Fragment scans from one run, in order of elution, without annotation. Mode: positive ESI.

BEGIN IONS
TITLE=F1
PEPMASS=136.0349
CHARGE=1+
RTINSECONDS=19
56.9652 2
75.9355 4
76.9332 8
78.9974 2
91.0542 2
94.9436 3
97.0076 10
99.0033 14
104.0088 4
111.0232 2
113.0189 45
116.9621 2
117.9596 8
122.0192 100
136.0348 30
END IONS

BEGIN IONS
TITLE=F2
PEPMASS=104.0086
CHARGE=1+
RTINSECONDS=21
58.0656 6
60.9869 12
78.9972 26
84.9597 5
97.0076 100
99.0032 9
END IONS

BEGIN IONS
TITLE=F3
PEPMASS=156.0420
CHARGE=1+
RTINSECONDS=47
72.9374 53
73.9377 5
74.0966 16
74.9379 5
89.0218 4
90.9477 14
111.9842 7
113.9637 100
114.9648 13
115.9638 18
126.9564 5
130.0627 7
131.9742 36
132.9583 7
132.9768 5
133.9745 8
135.1534 4
139.9809 4
144.9660 8
150.9690 7
156.0420 93
END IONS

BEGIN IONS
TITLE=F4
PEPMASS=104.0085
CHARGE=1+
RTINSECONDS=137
58.0656 7
60.9869 11
78.9973 21
84.9598 4
97.0077 100
99.0033 7
END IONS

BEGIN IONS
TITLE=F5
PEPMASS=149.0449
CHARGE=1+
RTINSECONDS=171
54.0691 6
67.9353 13
73.1044 6
75.0263 7
89.9399 27
91.0574 25
93.0366 14
99.0034 17
107.9507 34
116.9660 12
121.0283 9
122.0193 63
124.0148 12
125.0183 13
125.9612 31
126.9722 16
130.0287 25
130.9665 50
131.0328 7
132.0037 14
139.9825 9
149.0449 100
END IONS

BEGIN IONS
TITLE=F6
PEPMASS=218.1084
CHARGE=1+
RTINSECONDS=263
52.0822 5
55.0438 5
83.9208 6
143.1324 7
203.0856 19
218.1091 100
END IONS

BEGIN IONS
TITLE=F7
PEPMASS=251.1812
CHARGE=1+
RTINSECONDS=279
65.0753 8
89.0143 8
193.0831 21
204.9573 18
247.2130 9
251.1816 100
END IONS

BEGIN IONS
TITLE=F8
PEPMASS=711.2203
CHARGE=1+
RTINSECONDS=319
154.9538 6
265.7696 6
316.0859 19
370.0609 6
398.0911 100
399.0937 18
415.9635 6
416.1038 28
554.1216 7
END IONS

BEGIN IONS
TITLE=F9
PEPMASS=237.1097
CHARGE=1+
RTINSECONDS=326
56.9652 96
82.9471 27
119.0724 27
123.0415 33
152.8279 29
179.0680 69
215.0707 49
237.1096 100
END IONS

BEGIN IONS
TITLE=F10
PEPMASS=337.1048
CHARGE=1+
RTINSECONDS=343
64.9775 4
220.2236 4
232.2143 3
320.7379 3
337.1022 100
END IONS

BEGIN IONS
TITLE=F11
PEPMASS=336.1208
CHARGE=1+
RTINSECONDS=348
64.9777 5
80.9479 7
88.9694 4
336.1209 100
END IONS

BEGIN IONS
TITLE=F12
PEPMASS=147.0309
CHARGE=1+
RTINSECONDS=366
97.0076 3
122.0194 5
123.9645 12
124.0150 100
142.0255 10
147.0310 4
END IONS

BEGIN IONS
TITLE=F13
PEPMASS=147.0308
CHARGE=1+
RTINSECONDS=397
64.9276 4
97.0078 4
105.9535 3
122.0192 5
123.9644 22
124.0149 100
130.0291 3
142.0255 11
147.0311 5
END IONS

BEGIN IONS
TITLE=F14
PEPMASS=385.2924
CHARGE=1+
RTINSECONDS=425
82.0405 8
123.0414 16
159.1044 7
385.2918 100
END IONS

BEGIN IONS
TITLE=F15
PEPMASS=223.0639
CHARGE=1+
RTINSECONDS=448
120.0640 63
155.9748 100
177.9566 79
202.0930 57
END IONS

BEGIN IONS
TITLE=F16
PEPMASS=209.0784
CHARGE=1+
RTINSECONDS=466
54.0787 5
66.9164 5
80.9477 6
82.9449 6
84.9598 10
95.0032 5
117.9595 100
135.9701 33
149.0597 15
167.9859 8
185.9973 14
209.0783 12
END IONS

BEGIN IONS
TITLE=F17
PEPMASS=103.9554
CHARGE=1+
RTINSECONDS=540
58.0656 16
62.9295 100
END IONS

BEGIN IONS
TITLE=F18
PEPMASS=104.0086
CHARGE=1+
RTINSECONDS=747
58.0656 2
60.9869 10
78.9972 20
84.9597 3
97.0076 100
99.0033 7
END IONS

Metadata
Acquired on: Q Exactive
Preparation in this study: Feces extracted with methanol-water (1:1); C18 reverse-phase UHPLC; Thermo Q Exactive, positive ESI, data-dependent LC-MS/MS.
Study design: Fecal extracts from rhinoceroses were profiled by untargeted LC-MS/MS. Samples come from two sites (a US zoo and a population) and span several collection dates, with blanks, QC and standards included.
Method: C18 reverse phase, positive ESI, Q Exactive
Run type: standard
Title: SD Zoo - Rhino fecal samples 2019
MassIVE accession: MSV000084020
